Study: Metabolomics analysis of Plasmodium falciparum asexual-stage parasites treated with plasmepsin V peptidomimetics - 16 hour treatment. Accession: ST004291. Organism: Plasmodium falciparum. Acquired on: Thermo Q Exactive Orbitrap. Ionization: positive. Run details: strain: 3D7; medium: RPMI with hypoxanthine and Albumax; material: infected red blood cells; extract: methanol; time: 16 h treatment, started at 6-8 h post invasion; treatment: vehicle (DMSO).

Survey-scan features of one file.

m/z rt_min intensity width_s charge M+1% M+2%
231.123 9.27 3.8e4 8 - - -
131.162 9.28 1.2e5 38 - - -
393.863 9.28 9.2e4 9 - - -
327.008 9.28 6.5e4 7 - - -
497.337 9.28 4.3e4 50 - - -
230.247 9.28 4.1e4 12 - - -
231.185 9.28 3.6e4 23 - - -
1063.747 9.30 6.1e4 12 - - -
243.040 9.30 5.2e4 7 - - -
340.327 9.30 4.6e4 21 - - -
212.128 9.30 3.4e4 16 - - -
221.059 9.32 1.3e5 33 - - -
128.963 9.32 6.8e4 9 - - -
517.865 9.32 4.9e4 11 - - -
1012.738 9.32 4.8e4 22 - - -
853.791 9.33 1.1e5 60 - - -
128.934 9.33 5.0e4 23 - - -
257.150 9.33 4.6e4 6 - - -
812.301 9.33 4.2e4 6 - - -
235.688 9.35 8.1e4 15 - - -
1032.750 9.35 5.5e4 18 - - -
114.066 9.36 2.3e5 11 - - -
124.087 9.36 4.3e4 16 - - -
177.127 9.38 1.5e5 143 - - -
969.776 9.38 5.4e4 6 - - -
832.311 9.38 5.1e4 7 - - -
854.293 9.38 4.3e4 7 - - -
162.076 9.39 4.2e4 14 - - -
280.162 9.39 4.2e4 21 - - -
163.075 9.39 3.9e4 7 - - -
100.112 9.41 1.2e5 43 - - -
236.073 9.41 7.2e4 11 - - -
1242.704 9.41 6.2e4 13 - - -
128.964 9.41 6.0e4 9 - - -
466.844 9.41 5.8e4 11 - - -
581.838 9.41 4.6e4 8 - - -
837.677 9.41 4.3e4 5 - - -
231.159 9.41 3.7e4 14 - - -
1105.735 9.43 6.8e4 7 - - -
118.122 9.43 4.8e4 21 - - -
656.168 9.44 8.3e4 14 - - -
343.197 9.44 7.5e4 21 - - -
128.943 9.44 6.5e4 27 - - -
927.786 9.44 6.1e4 6 - - -
623.828 9.44 4.3e4 6 - - -
1053.257 9.44 3.7e4 9 - - -
158.117 9.46 8.2e4 9 - - -
790.319 9.46 6.4e4 6 - - -
387.248 9.46 4.0e4 22 - - -
675.337 9.46 3.7e4 16 - - -
249.205 9.46 3.7e4 41 - - -
665.818 9.46 3.6e4 19 - - -
192.123 9.47 1.1e5 14 - - -
225.098 9.47 1.1e5 16 - - -
340.191 9.47 5.6e4 9 - - -
350.267 9.47 4.6e4 6 - - -
340.338 9.47 4.5e4 9 - - -
227.138 9.47 4.3e4 10 - - -
212.061 9.47 4.1e4 9 - - -
340.315 9.47 3.5e4 9 - - -
817.705 9.49 5.1e4 9 - - -
258.279 9.49 4.7e4 11 - - -
464.834 9.49 4.5e4 13 - - -
372.249 9.49 3.6e4 7 - - -
285.240 9.50 4.2e4 9 - - -
174.076 9.50 3.8e4 16 - - -
927.285 9.52 4.8e4 28 - - -
1001.746 9.52 3.4e4 5 - - -
837.678 9.54 5.2e4 8 - - -
669.437 9.54 5.1e4 3 - - -
200.128 9.54 4.8e4 11 - - -
158.154 9.54 4.4e4 19 - - -
114.055 9.54 4.2e4 9 - - -
95.060 9.54 4.0e4 20 - - -
219.097 9.55 6.8e4 9 - - -
948.768 9.55 4.9e4 10 - - -
1262.711 9.55 4.2e4 9 - - -
203.102 9.57 4.5e4 8 - - -
222.112 9.58 7.2e4 10 - - -
188.032 9.58 4.8e4 10 - - -
539.847 9.60 5.3e4 15 - - -
1158.726 9.60 5.1e4 12 - - -
843.301 9.60 5.0e4 5 2 103 -
347.123 9.62 7.9e4 11 - - -
88.076 9.62 7.0e4 6 - - -
276.196 9.62 6.3e4 15 - - -
1083.754 9.62 4.3e4 12 - - -
156.077 9.62 4.2e4 7 - - -
196.105 9.62 4.0e4 8 - - -
177.054 9.62 4.0e4 19 - - -
150.026 9.62 4.0e4 13 - - -
128.963 9.65 5.2e4 5 - - -
340.203 9.65 4.9e4 9 - - -
349.766 9.66 1.6e5 29 - - -
895.783 9.66 9.4e4 29 - - -
340.327 9.66 4.9e4 5 - - -
250.188 9.68 5.0e4 13 - - -
790.321 9.68 4.7e4 12 - - -
421.978 9.69 4.3e4 13 - - -
356.006 9.69 4.0e4 10 - - -
